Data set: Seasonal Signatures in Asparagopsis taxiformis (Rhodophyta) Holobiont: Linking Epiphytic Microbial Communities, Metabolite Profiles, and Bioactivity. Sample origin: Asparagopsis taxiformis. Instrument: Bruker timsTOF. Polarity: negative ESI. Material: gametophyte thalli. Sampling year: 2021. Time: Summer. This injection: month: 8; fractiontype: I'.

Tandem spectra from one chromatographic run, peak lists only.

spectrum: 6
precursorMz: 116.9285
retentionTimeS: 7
mz: [116.930]
intensity: [999]

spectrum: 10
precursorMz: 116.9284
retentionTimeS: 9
mz: [116.929]
intensity: [999]

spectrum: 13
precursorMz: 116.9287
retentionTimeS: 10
mz: [116.929]
intensity: [999]

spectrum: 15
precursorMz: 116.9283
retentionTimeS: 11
mz: [116.930]
intensity: [999]

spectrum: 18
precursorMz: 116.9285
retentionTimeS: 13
mz: [116.929]
intensity: [999]

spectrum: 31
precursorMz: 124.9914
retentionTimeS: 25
mz: [106.979,124.992]
intensity: [522,999]

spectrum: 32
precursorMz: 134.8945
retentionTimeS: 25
mz: [134.894]
intensity: [999]

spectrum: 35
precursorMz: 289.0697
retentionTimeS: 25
mz: [124.990]
intensity: [999]

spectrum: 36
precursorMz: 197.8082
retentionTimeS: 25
mz: [160.841,162.840]
intensity: [563,999]

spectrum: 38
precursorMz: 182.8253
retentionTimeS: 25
mz: [124.008,124.992]
intensity: [232,999]

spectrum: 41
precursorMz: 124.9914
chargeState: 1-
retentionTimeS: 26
mz: [106.981,124.992]
intensity: [352,999]

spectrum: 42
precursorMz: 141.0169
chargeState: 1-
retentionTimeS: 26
mz: [140.874]
intensity: [999]

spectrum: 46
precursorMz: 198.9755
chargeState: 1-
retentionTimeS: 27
mz: [116.973,138.873,140.873,162.838]
intensity: [999,194,194,339]

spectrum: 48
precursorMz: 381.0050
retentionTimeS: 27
mz: [126.905]
intensity: [999]

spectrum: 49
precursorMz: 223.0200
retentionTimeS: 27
mz: [106.981,126.903,141.017,142.022]
intensity: [105,151,999,65]

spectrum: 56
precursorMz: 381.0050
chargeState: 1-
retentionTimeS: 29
mz: [126.905]
intensity: [999]

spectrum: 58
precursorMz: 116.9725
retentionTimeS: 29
mz: [100.925]
intensity: [999]

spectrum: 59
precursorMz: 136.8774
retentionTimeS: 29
mz: [136.880]
intensity: [999]

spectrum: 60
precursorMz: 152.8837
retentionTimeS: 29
mz: [106.980]
intensity: [999]

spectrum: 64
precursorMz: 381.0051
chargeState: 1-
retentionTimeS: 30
mz: [126.905]
intensity: [999]

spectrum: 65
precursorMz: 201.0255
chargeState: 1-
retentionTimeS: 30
mz: [113.046,157.037,201.025]
intensity: [999,999,477]

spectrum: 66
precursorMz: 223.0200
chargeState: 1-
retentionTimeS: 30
mz: [106.981,126.907,141.017,143.066]
intensity: [308,348,999,285]

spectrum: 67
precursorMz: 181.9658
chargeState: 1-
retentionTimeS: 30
mz: [124.008,124.992,149.988]
intensity: [999,727,144]

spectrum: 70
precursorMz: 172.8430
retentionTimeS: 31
mz: [128.893]
intensity: [999]

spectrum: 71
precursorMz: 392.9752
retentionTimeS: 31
mz: [126.905,136.877,138.875,140.873,141.017,275.061,311.052,335.083,336.085]
intensity: [94,182,364,70,999,44,120,325,50]

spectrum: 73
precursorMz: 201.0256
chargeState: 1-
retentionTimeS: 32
mz: [114.045,141.005,157.036,158.037]
intensity: [256,198,999,454]

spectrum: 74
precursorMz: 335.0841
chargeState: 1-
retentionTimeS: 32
mz: [101.025,112.920,126.906,128.890,141.002,173.033,253.093,275.064,277.007,277.059]
intensity: [792,500,999,634,901,548,621,609,573,475]

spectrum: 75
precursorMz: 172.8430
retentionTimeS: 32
mz: [128.894,172.841]
intensity: [620,999]

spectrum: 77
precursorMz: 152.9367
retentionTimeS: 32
mz: [108.951]
intensity: [999]

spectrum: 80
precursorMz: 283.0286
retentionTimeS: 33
mz: [126.907,157.035,158.037,159.016,201.026,202.027,244.095]
intensity: [50,258,113,64,999,257,52]
